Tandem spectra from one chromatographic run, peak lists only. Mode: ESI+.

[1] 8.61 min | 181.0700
<pre>
• mz 163.072 h 999
• mz 138.066 h 523
• mz 137.068 h 366
• mz 149.016 h 186
• mz 135.175 h 66
• mz 164.087 h 50
• mz 139.179 h 40
• mz 151.050 h 28
• mz 153.146 h 24
• mz 134.148 h 22
• mz 136.162 h 21
</pre>

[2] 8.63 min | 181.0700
<pre>
• mz 163.052 h 999
• mz 138.102 h 618
• mz 137.091 h 360
• mz 149.038 h 191
• mz 135.084 h 74
• mz 164.002 h 71
• mz 153.100 h 66
• mz 139.065 h 45
• mz 151.124 h 31
• mz 165.142 h 20
</pre>

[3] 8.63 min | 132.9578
<pre>
• mz 88.982 h 999
• mz 101.061 h 806
• mz 87.106 h 283
• mz 86.123 h 220
• mz 105.091 h 170
• mz 88.090 h 107
• mz 115.141 h 85
• mz 90.116 h 65
• mz 97.135 h 45
• mz 91.084 h 37
• mz 116.130 h 27
</pre>

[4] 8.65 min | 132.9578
<pre>
• mz 89.011 h 999
• mz 101.004 h 690
• mz 87.088 h 295
• mz 105.057 h 186
• mz 88.032 h 98
• mz 115.082 h 72
• mz 119.010 h 45
• mz 97.057 h 34
• mz 91.075 h 31
• mz 103.107 h 22
</pre>

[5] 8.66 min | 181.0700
<pre>
• mz 163.060 h 999
• mz 138.043 h 559
• mz 137.155 h 406
• mz 148.998 h 251
• mz 135.123 h 77
• mz 164.011 h 55
• mz 110.071 h 52
• mz 139.150 h 36
• mz 96.099 h 35
• mz 136.134 h 34
• mz 153.089 h 32
• mz 151.077 h 31
• mz 124.122 h 24
• mz 123.147 h 20
</pre>

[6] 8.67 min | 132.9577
<pre>
• mz 88.939 h 999
• mz 101.024 h 701
• mz 87.084 h 308
• mz 105.054 h 178
• mz 88.012 h 86
• mz 90.028 h 70
• mz 115.073 h 62
• mz 97.130 h 42
• mz 72.991 h 33
• mz 91.029 h 32
</pre>

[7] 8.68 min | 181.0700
<pre>
• mz 163.042 h 999
• mz 138.073 h 556
• mz 137.123 h 376
• mz 149.014 h 254
• mz 135.132 h 71
• mz 150.983 h 65
• mz 153.058 h 48
• mz 110.118 h 46
• mz 164.014 h 43
• mz 139.111 h 37
• mz 136.101 h 32
• mz 162.164 h 25
</pre>

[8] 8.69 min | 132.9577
<pre>
• mz 89.009 h 999
• mz 101.028 h 758
• mz 87.101 h 241
• mz 86.123 h 232
• mz 105.075 h 162
• mz 88.064 h 99
• mz 90.049 h 69
• mz 115.132 h 69
• mz 97.100 h 27
• mz 73.105 h 21
• mz 116.144 h 20
</pre>

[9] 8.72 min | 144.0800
<pre>
• mz 127.034 h 999
• mz 112.042 h 585
• mz 99.081 h 376
• mz 98.117 h 257
• mz 126.025 h 252
• mz 113.128 h 80
• mz 85.120 h 69
• mz 115.097 h 64
• mz 111.144 h 55
• mz 109.136 h 36
</pre>

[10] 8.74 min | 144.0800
<pre>
• mz 127.131 h 999
• mz 98.127 h 430
• mz 116.063 h 367
• mz 85.056 h 114
• mz 99.068 h 100
• mz 126.149 h 98
• mz 101.071 h 93
• mz 113.066 h 65
• mz 127.854 h 61
• mz 114.875 h 51
• mz 118.109 h 45
• mz 102.034 h 44
• mz 113.853 h 42
• mz 88.084 h 42
</pre>

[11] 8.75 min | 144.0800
<pre>
• mz 127.027 h 999
• mz 117.078 h 517
• mz 112.127 h 354
• mz 99.047 h 328
• mz 84.068 h 213
• mz 116.142 h 136
• mz 102.087 h 72
• mz 71.042 h 54
• mz 85.053 h 35
• mz 57.061 h 33
• mz 102.930 h 26
• mz 60.044 h 26
• mz 83.078 h 22
</pre>

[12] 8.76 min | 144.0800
<pre>
• mz 117.160 h 999
• mz 127.147 h 973
• mz 99.112 h 405
• mz 112.117 h 333
• mz 126.056 h 198
• mz 128.043 h 111
• mz 101.137 h 67
• mz 104.979 h 60
• mz 108.899 h 59
• mz 61.046 h 52
• mz 115.035 h 40
• mz 85.088 h 28
• mz 111.120 h 24
• mz 58.070 h 22
</pre>

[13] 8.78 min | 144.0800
<pre>
• mz 127.120 h 999
• mz 117.144 h 585
• mz 112.124 h 378
• mz 115.125 h 60
• mz 128.084 h 51
</pre>

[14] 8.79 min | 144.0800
<pre>
• mz 127.020 h 999
• mz 99.125 h 190
• mz 112.116 h 163
• mz 84.088 h 137
• mz 117.146 h 122
• mz 116.128 h 67
</pre>

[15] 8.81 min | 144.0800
<pre>
• mz 127.032 h 999
• mz 117.063 h 277
• mz 112.150 h 183
• mz 84.079 h 108
• mz 113.018 h 95
• mz 116.129 h 74
• mz 126.105 h 68
• mz 88.124 h 56
• mz 109.021 h 54
</pre>

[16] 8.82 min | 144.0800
<pre>
• mz 127.023 h 999
• mz 112.089 h 319
• mz 99.075 h 259
• mz 117.075 h 225
• mz 84.116 h 126
• mz 85.003 h 122
• mz 98.116 h 109
• mz 126.046 h 51
• mz 114.966 h 49
• mz 100.042 h 40
• mz 117.953 h 28
• mz 101.071 h 26
</pre>

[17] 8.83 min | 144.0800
<pre>
• mz 127.089 h 999
• mz 117.138 h 306
• mz 118.053 h 40
• mz 100.985 h 37
• mz 102.088 h 24
</pre>

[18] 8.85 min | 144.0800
<pre>
• mz 127.032 h 999
• mz 99.097 h 289
• mz 112.139 h 167
• mz 117.076 h 146
• mz 126.118 h 110
• mz 101.034 h 38
• mz 118.060 h 33
• mz 85.078 h 27
</pre>

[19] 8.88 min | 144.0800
<pre>
• mz 127.062 h 999
• mz 112.143 h 334
• mz 117.138 h 125
• mz 116.113 h 84
• mz 126.088 h 68
• mz 102.015 h 27
• mz 113.014 h 23
• mz 85.072 h 21
</pre>

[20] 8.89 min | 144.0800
<pre>
• mz 127.084 h 999
• mz 117.120 h 170
• mz 100.061 h 27
• mz 115.091 h 21
• mz 102.965 h 21
• mz 101.011 h 21
• mz 129.051 h 21
</pre>

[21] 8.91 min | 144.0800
<pre>
• mz 127.091 h 999
• mz 112.143 h 295
• mz 99.104 h 236
• mz 126.158 h 125
• mz 117.086 h 71
• mz 101.107 h 57
• mz 115.138 h 44
• mz 85.083 h 41
• mz 102.079 h 33
</pre>

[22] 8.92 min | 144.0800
<pre>
• mz 127.063 h 999
• mz 112.099 h 251
• mz 99.118 h 217
• mz 126.168 h 103
• mz 117.095 h 82
• mz 113.121 h 31
</pre>

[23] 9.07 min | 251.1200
<pre>
• mz 222.972 h 999
• mz 219.023 h 228
• mz 233.146 h 135
• mz 204.908 h 93
• mz 207.013 h 68
• mz 191.005 h 67
• mz 209.000 h 55
• mz 206.038 h 33
• mz 236.760 h 32
• mz 174.880 h 23
• mz 194.212 h 21
</pre>

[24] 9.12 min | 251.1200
<pre>
• mz 223.022 h 999
• mz 218.987 h 212
• mz 233.161 h 140
• mz 205.046 h 76
• mz 207.077 h 75
• mz 209.100 h 62
• mz 237.006 h 37
• mz 191.131 h 35
• mz 224.073 h 20
</pre>

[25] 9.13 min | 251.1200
<pre>
• mz 223.013 h 999
• mz 219.003 h 259
• mz 233.074 h 156
• mz 207.090 h 76
• mz 205.048 h 70
• mz 209.096 h 52
• mz 191.000 h 30
• mz 208.121 h 23
• mz 237.127 h 22
</pre>

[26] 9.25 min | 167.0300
<pre>
• mz 127.006 h 999
• mz 139.059 h 709
• mz 134.971 h 678
• mz 149.146 h 326
• mz 121.090 h 164
• mz 137.009 h 91
• mz 105.145 h 68
• mz 123.155 h 51
• mz 81.048 h 43
• mz 107.101 h 38
• mz 111.128 h 36
• mz 109.133 h 29
• mz 140.098 h 25
• mz 150.117 h 22
</pre>

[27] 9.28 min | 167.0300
<pre>
• mz 127.114 h 999
• mz 134.985 h 755
• mz 139.020 h 682
• mz 149.059 h 380
• mz 121.095 h 214
• mz 120.137 h 78
• mz 79.059 h 78
• mz 137.071 h 71
• mz 81.093 h 52
• mz 123.063 h 38
• mz 128.158 h 25
• mz 97.068 h 25
• mz 125.085 h 25
</pre>

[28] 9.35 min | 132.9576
<pre>
• mz 89.013 h 999
• mz 101.051 h 514
• mz 87.107 h 106
• mz 86.122 h 57
• mz 90.112 h 41
• mz 115.151 h 35
</pre>

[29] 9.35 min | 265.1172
<pre>
• mz 248.156 h 999
• mz 130.117 h 770
• mz 247.228 h 456
• mz 147.133 h 59
• mz 219.178 h 52
• mz 136.144 h 25
</pre>

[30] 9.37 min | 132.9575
<pre>
• mz 89.017 h 999
• mz 101.027 h 666
• mz 105.100 h 189
• mz 87.099 h 136
• mz 88.119 h 67
• mz 90.063 h 42
• mz 115.069 h 30
</pre>

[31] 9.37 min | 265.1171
<pre>
• mz 248.145 h 999
• mz 130.064 h 714
• mz 247.203 h 468
• mz 129.141 h 135
• mz 147.099 h 57
• mz 219.140 h 49
• mz 136.089 h 29
</pre>

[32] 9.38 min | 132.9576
<pre>
• mz 89.000 h 999
• mz 101.051 h 571
• mz 87.079 h 145
• mz 88.047 h 60
• mz 90.077 h 53
• mz 91.096 h 27
• mz 115.158 h 25
</pre>

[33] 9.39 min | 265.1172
<pre>
• mz 248.141 h 999
• mz 130.110 h 738
• mz 247.223 h 512
• mz 129.162 h 140
• mz 147.080 h 58
• mz 219.125 h 50
• mz 136.128 h 22
• mz 237.054 h 20
</pre>

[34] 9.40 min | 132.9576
<pre>
• mz 88.982 h 999
• mz 101.024 h 610
• mz 105.143 h 137
• mz 87.112 h 103
• mz 88.021 h 44
• mz 90.087 h 40
• mz 115.072 h 28
• mz 119.142 h 22
</pre>

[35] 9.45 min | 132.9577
<pre>
• mz 88.984 h 999
• mz 101.012 h 683
• mz 105.077 h 205
• mz 87.088 h 171
• mz 88.040 h 95
• mz 90.081 h 38
• mz 119.103 h 35
• mz 115.137 h 35
• mz 91.069 h 21
</pre>

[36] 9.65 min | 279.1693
<pre>
• mz 166.134 h 999
• mz 233.214 h 183
• mz 149.084 h 101
• mz 120.150 h 99
• mz 205.059 h 98
• mz 261.222 h 77
• mz 201.087 h 20
</pre>

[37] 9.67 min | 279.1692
<pre>
• mz 166.115 h 999
• mz 233.186 h 195
• mz 149.067 h 103
• mz 204.999 h 101
• mz 120.103 h 98
• mz 261.197 h 79
• mz 201.066 h 26
</pre>

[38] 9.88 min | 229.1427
<pre>
• mz 211.104 h 999
• mz 147.095 h 440
• mz 129.101 h 400
• mz 193.079 h 114
• mz 197.140 h 67
• mz 201.013 h 65
• mz 83.103 h 55
• mz 141.158 h 39
• mz 185.066 h 35
• mz 183.071 h 30
• mz 71.106 h 21
</pre>

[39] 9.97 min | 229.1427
<pre>
• mz 211.123 h 999
• mz 147.096 h 480
• mz 129.102 h 394
• mz 193.101 h 97
• mz 197.060 h 64
• mz 111.092 h 59
• mz 201.090 h 51
• mz 141.164 h 45
• mz 183.124 h 32
• mz 186.100 h 29
• mz 185.095 h 28
• mz 187.113 h 23
</pre>

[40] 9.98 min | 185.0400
<pre>
• mz 139.088 h 999
• mz 167.042 h 460
• mz 125.094 h 115
</pre>

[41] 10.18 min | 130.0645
<pre>
• mz 84.076 h 999
• mz 74.081 h 363
• mz 112.124 h 210
• mz 87.038 h 201
• mz 103.101 h 148
• mz 98.113 h 139
• mz 86.109 h 133
• mz 85.055 h 129
• mz 98.994 h 102
• mz 58.080 h 45
• mz 100.944 h 35
</pre>

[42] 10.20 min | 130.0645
<pre>
• mz 84.082 h 999
• mz 74.087 h 304
• mz 87.073 h 252
• mz 98.119 h 182
• mz 103.056 h 112
• mz 86.082 h 66
• mz 97.125 h 23
• mz 83.110 h 20
</pre>

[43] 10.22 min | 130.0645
<pre>
• mz 84.095 h 999
• mz 87.043 h 384
• mz 86.102 h 115
</pre>

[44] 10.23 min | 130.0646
<pre>
• mz 84.083 h 999
• mz 74.062 h 342
• mz 87.088 h 235
• mz 88.107 h 211
• mz 113.101 h 153
• mz 86.059 h 118
• mz 103.045 h 84
• mz 85.105 h 74
• mz 101.031 h 60
• mz 97.113 h 31
• mz 91.040 h 29
• mz 100.135 h 26
</pre>

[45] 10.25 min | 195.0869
<pre>
• mz 138.109 h 999
• mz 177.127 h 183
• mz 163.163 h 108
• mz 135.089 h 82
• mz 139.096 h 74
• mz 165.041 h 70
• mz 149.188 h 55
• mz 153.058 h 52
• mz 167.114 h 44
• mz 151.075 h 25
</pre>

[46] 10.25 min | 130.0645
<pre>
• mz 84.110 h 999
• mz 102.117 h 302
• mz 87.001 h 258
• mz 74.092 h 232
• mz 112.130 h 212
• mz 113.139 h 140
• mz 86.002 h 134
• mz 103.077 h 134
• mz 88.056 h 125
• mz 99.089 h 119
• mz 85.061 h 73
• mz 101.055 h 31
• mz 72.078 h 23
• mz 100.042 h 23
</pre>

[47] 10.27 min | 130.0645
<pre>
• mz 84.038 h 999
• mz 87.015 h 406
• mz 74.096 h 341
• mz 102.101 h 329
• mz 88.078 h 211
• mz 86.061 h 159
• mz 85.080 h 136
• mz 113.139 h 114
• mz 99.113 h 95
• mz 101.105 h 50
• mz 97.088 h 23
</pre>

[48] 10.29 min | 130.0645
<pre>
• mz 84.095 h 999
• mz 102.108 h 294
• mz 86.998 h 281
• mz 88.119 h 265
• mz 99.058 h 94
• mz 103.112 h 93
• mz 101.116 h 58
• mz 97.136 h 21
</pre>

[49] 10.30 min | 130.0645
<pre>
• mz 84.049 h 999
• mz 102.102 h 338
• mz 74.072 h 292
• mz 112.139 h 275
• mz 86.963 h 267
• mz 113.074 h 196
• mz 98.080 h 96
• mz 86.105 h 92
• mz 85.098 h 81
• mz 99.069 h 67
• mz 101.097 h 50
</pre>

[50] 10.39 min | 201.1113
<pre>
• mz 183.074 h 999
• mz 129.074 h 989
• mz 111.060 h 284
• mz 147.068 h 83
• mz 173.067 h 80
• mz 169.052 h 56
• mz 159.162 h 50
• mz 101.081 h 40
• mz 155.116 h 28
• mz 170.989 h 24
• mz 145.164 h 22
• mz 184.052 h 22
• mz 165.120 h 20
</pre>

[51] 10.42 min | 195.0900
<pre>
• mz 138.115 h 999
• mz 177.158 h 288
• mz 163.088 h 125
• mz 139.068 h 79
• mz 153.192 h 74
• mz 167.124 h 49
• mz 151.155 h 41
• mz 159.170 h 34
• mz 165.047 h 31
• mz 137.139 h 22
</pre>

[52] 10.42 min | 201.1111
<pre>
• mz 183.132 h 999
• mz 129.077 h 778
• mz 111.039 h 256
• mz 147.075 h 75
• mz 169.093 h 57
• mz 173.054 h 52
• mz 155.163 h 36
• mz 145.186 h 28
• mz 171.086 h 26
• mz 174.074 h 22
</pre>

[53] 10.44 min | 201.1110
<pre>
• mz 183.118 h 999
• mz 129.039 h 861
• mz 111.068 h 286
• mz 173.049 h 88
• mz 147.137 h 78
• mz 169.112 h 78
• mz 159.144 h 54
• mz 184.096 h 29
• mz 145.134 h 29
• mz 171.034 h 26
• mz 165.151 h 26
• mz 155.060 h 25
• mz 174.126 h 21
</pre>

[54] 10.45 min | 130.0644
<pre>
• mz 84.109 h 999
• mz 102.109 h 387
• mz 87.018 h 201
• mz 112.112 h 173
• mz 86.055 h 143
• mz 85.041 h 69
• mz 99.123 h 68
• mz 103.093 h 43
</pre>

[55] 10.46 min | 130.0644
<pre>
• mz 84.087 h 999
• mz 87.080 h 158
• mz 86.010 h 128
• mz 98.136 h 106
• mz 58.051 h 49
• mz 101.050 h 28
• mz 103.115 h 28
</pre>

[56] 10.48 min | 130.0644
<pre>
• mz 84.067 h 999
• mz 102.124 h 328
• mz 112.081 h 192
• mz 86.113 h 154
• mz 87.054 h 118
• mz 113.135 h 113
• mz 98.067 h 94
• mz 99.039 h 92
• mz 84.986 h 40
• mz 103.126 h 37
• mz 89.042 h 21
</pre>

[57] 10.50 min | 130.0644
<pre>
• mz 84.108 h 999
• mz 87.021 h 241
• mz 102.093 h 224
• mz 113.122 h 194
• mz 74.060 h 154
• mz 86.122 h 133
• mz 112.085 h 130
• mz 98.130 h 121
• mz 58.085 h 45
• mz 103.140 h 42
• mz 101.076 h 32
</pre>

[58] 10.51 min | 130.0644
<pre>
• mz 84.079 h 999
• mz 112.040 h 238
• mz 113.147 h 221
• mz 84.960 h 140
• mz 86.000 h 126
• mz 98.077 h 90
• mz 101.100 h 28
• mz 114.053 h 25
• mz 90.994 h 22
</pre>

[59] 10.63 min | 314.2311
<pre>
• mz 255.177 h 999
• mz 153.116 h 199
• mz 135.149 h 105
• mz 171.183 h 31
• mz 144.065 h 22
</pre>

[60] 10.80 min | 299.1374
<pre>
• mz 271.219 h 999
• mz 284.199 h 257
• mz 240.203 h 179
• mz 254.225 h 153
• mz 282.187 h 153
• mz 239.172 h 146
• mz 257.199 h 130
• mz 255.211 h 128
• mz 226.160 h 101
• mz 281.242 h 89
• mz 238.187 h 71
• mz 212.147 h 65
• mz 256.189 h 60
• mz 272.204 h 56
• mz 198.134 h 54
• mz 211.169 h 53
• mz 225.168 h 49
• mz 253.230 h 44
</pre>

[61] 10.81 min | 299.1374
<pre>
• mz 271.211 h 999
• mz 284.169 h 278
• mz 240.162 h 186
• mz 282.198 h 179
• mz 254.184 h 168
• mz 239.181 h 165
• mz 255.202 h 151
• mz 257.170 h 151
• mz 226.144 h 111
• mz 281.228 h 101
• mz 238.171 h 88
• mz 272.204 h 86
• mz 212.111 h 79
• mz 198.113 h 67
• mz 256.195 h 66
• mz 225.128 h 60
• mz 211.104 h 54
• mz 253.173 h 49
</pre>

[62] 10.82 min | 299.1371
<pre>
• mz 271.207 h 999
• mz 284.169 h 264
• mz 240.163 h 204
• mz 239.163 h 174
• mz 282.173 h 165
• mz 257.175 h 160
• mz 255.200 h 157
• mz 254.167 h 142
• mz 226.163 h 126
• mz 272.191 h 105
• mz 281.224 h 100
• mz 256.202 h 78
• mz 238.171 h 67
• mz 198.089 h 64
• mz 253.184 h 62
• mz 212.108 h 60
• mz 225.157 h 59
• mz 227.166 h 52
</pre>

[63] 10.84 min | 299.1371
<pre>
• mz 271.214 h 999
• mz 284.219 h 254
• mz 240.206 h 217
• mz 239.160 h 186
• mz 257.223 h 174
• mz 255.211 h 150
• mz 282.216 h 142
• mz 254.196 h 139
• mz 226.193 h 132
• mz 272.225 h 129
• mz 281.217 h 109
• mz 225.154 h 75
• mz 238.196 h 74
• mz 256.214 h 73
• mz 212.153 h 70
• mz 253.242 h 58
• mz 198.112 h 58
• mz 227.154 h 55
</pre>

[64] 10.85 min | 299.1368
<pre>
• mz 271.191 h 999
• mz 284.195 h 250
• mz 240.158 h 215
• mz 255.177 h 187
• mz 282.185 h 171
• mz 239.167 h 165
• mz 254.176 h 153
• mz 257.169 h 150
• mz 226.147 h 137
• mz 272.172 h 113
• mz 281.192 h 93
• mz 256.191 h 70
• mz 238.164 h 70
• mz 212.157 h 68
• mz 225.134 h 65
• mz 198.088 h 55
• mz 227.152 h 54
• mz 211.087 h 50
</pre>

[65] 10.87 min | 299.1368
<pre>
• mz 271.199 h 999
• mz 284.173 h 265
• mz 240.157 h 232
• mz 239.149 h 183
• mz 255.193 h 182
• mz 257.167 h 180
• mz 254.164 h 172
• mz 282.224 h 164
• mz 226.115 h 127
• mz 281.193 h 123
• mz 272.199 h 121
• mz 225.135 h 80
• mz 256.173 h 78
• mz 238.163 h 75
• mz 212.105 h 63
• mz 227.127 h 63
• mz 198.067 h 60
• mz 269.156 h 55
</pre>

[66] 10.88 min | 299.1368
<pre>
• mz 271.229 h 999
• mz 284.210 h 275
• mz 240.202 h 205
• mz 282.209 h 170
• mz 239.181 h 161
• mz 257.205 h 158
• mz 255.241 h 155
• mz 254.214 h 153
• mz 226.190 h 127
• mz 272.205 h 119
• mz 281.253 h 104
• mz 256.212 h 79
• mz 212.153 h 76
• mz 253.261 h 64
• mz 225.177 h 64
• mz 211.159 h 62
• mz 238.201 h 59
• mz 198.130 h 56
</pre>

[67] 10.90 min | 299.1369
<pre>
• mz 271.249 h 999
• mz 284.200 h 286
• mz 240.193 h 223
• mz 257.210 h 185
• mz 239.201 h 176
• mz 282.215 h 171
• mz 254.188 h 163
• mz 255.230 h 161
• mz 272.214 h 132
• mz 281.235 h 119
• mz 226.172 h 108
• mz 256.238 h 80
• mz 238.187 h 77
• mz 212.150 h 70
• mz 225.160 h 65
• mz 253.229 h 61
• mz 211.173 h 60
• mz 198.087 h 52
</pre>

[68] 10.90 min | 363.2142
<pre>
• mz 327.311 h 999
• mz 309.301 h 619
• mz 345.313 h 606
• mz 267.265 h 304
• mz 297.287 h 220
• mz 291.271 h 170
• mz 281.264 h 143
• mz 269.269 h 138
• mz 121.086 h 114
• mz 241.223 h 95
• mz 249.228 h 94
• mz 279.246 h 88
• mz 315.284 h 76
• mz 285.319 h 74
• mz 299.321 h 64
• mz 223.135 h 63
• mz 363.218 h 62
• mz 225.200 h 47
</pre>

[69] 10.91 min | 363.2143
<pre>
• mz 327.310 h 999
• mz 309.299 h 624
• mz 345.320 h 559
• mz 267.278 h 298
• mz 297.307 h 200
• mz 281.281 h 168
• mz 291.296 h 155
• mz 269.277 h 149
• mz 121.122 h 110
• mz 251.227 h 85
• mz 285.274 h 84
• mz 249.227 h 80
• mz 241.234 h 70
• mz 315.294 h 70
• mz 279.254 h 68
• mz 223.185 h 58
• mz 299.330 h 50
• mz 225.181 h 47
</pre>

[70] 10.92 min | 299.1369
<pre>
• mz 271.240 h 999
• mz 284.198 h 285
• mz 240.172 h 222
• mz 257.212 h 187
• mz 239.197 h 168
• mz 282.191 h 167
• mz 255.240 h 162
• mz 254.222 h 150
• mz 281.273 h 142
• mz 226.174 h 137
• mz 272.230 h 119
• mz 212.169 h 76
• mz 238.199 h 70
• mz 256.233 h 70
• mz 198.117 h 68
• mz 253.234 h 64
• mz 225.195 h 60
• mz 227.189 h 55
</pre>

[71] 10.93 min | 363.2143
<pre>
• mz 327.269 h 999
• mz 309.264 h 650
• mz 345.290 h 631
• mz 267.247 h 300
• mz 297.281 h 234
• mz 291.270 h 186
• mz 269.226 h 160
• mz 281.267 h 146
• mz 121.101 h 118
• mz 285.257 h 87
• mz 315.314 h 86
• mz 279.257 h 84
• mz 251.216 h 80
• mz 241.193 h 78
• mz 249.235 h 76
• mz 299.281 h 72
• mz 327.927 h 59
• mz 225.184 h 57
</pre>

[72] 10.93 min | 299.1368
<pre>
• mz 271.242 h 999
• mz 284.215 h 271
• mz 240.208 h 242
• mz 282.237 h 181
• mz 257.225 h 166
• mz 239.222 h 163
• mz 254.207 h 152
• mz 255.236 h 145
• mz 272.239 h 122
• mz 281.295 h 119
• mz 226.174 h 118
• mz 256.238 h 72
• mz 212.177 h 66
• mz 225.200 h 65
• mz 238.235 h 62
• mz 227.222 h 62
• mz 211.174 h 59
• mz 198.130 h 56
</pre>

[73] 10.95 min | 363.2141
<pre>
• mz 327.272 h 999
• mz 309.269 h 680
• mz 345.280 h 618
• mz 267.212 h 338
• mz 297.279 h 254
• mz 291.252 h 180
• mz 269.245 h 154
• mz 281.254 h 152
• mz 121.082 h 132
• mz 279.223 h 104
• mz 285.248 h 86
• mz 249.222 h 82
• mz 315.299 h 82
• mz 251.207 h 81
• mz 241.242 h 75
• mz 223.146 h 53
• mz 263.256 h 52
• mz 299.275 h 49
</pre>

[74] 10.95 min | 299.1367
<pre>
• mz 271.233 h 999
• mz 284.210 h 293
• mz 240.187 h 228
• mz 239.179 h 171
• mz 257.211 h 165
• mz 254.223 h 164
• mz 282.213 h 158
• mz 255.233 h 154
• mz 272.203 h 132
• mz 281.236 h 124
• mz 226.166 h 124
• mz 256.194 h 78
• mz 238.236 h 70
• mz 198.091 h 63
• mz 253.185 h 62
• mz 225.174 h 62
• mz 211.114 h 61
• mz 212.105 h 60
</pre>

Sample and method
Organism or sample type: Homo sapiens
Acquired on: LTQ Orbitrap Velos (Thermo Scientific)
Material: maternal plasma
Study: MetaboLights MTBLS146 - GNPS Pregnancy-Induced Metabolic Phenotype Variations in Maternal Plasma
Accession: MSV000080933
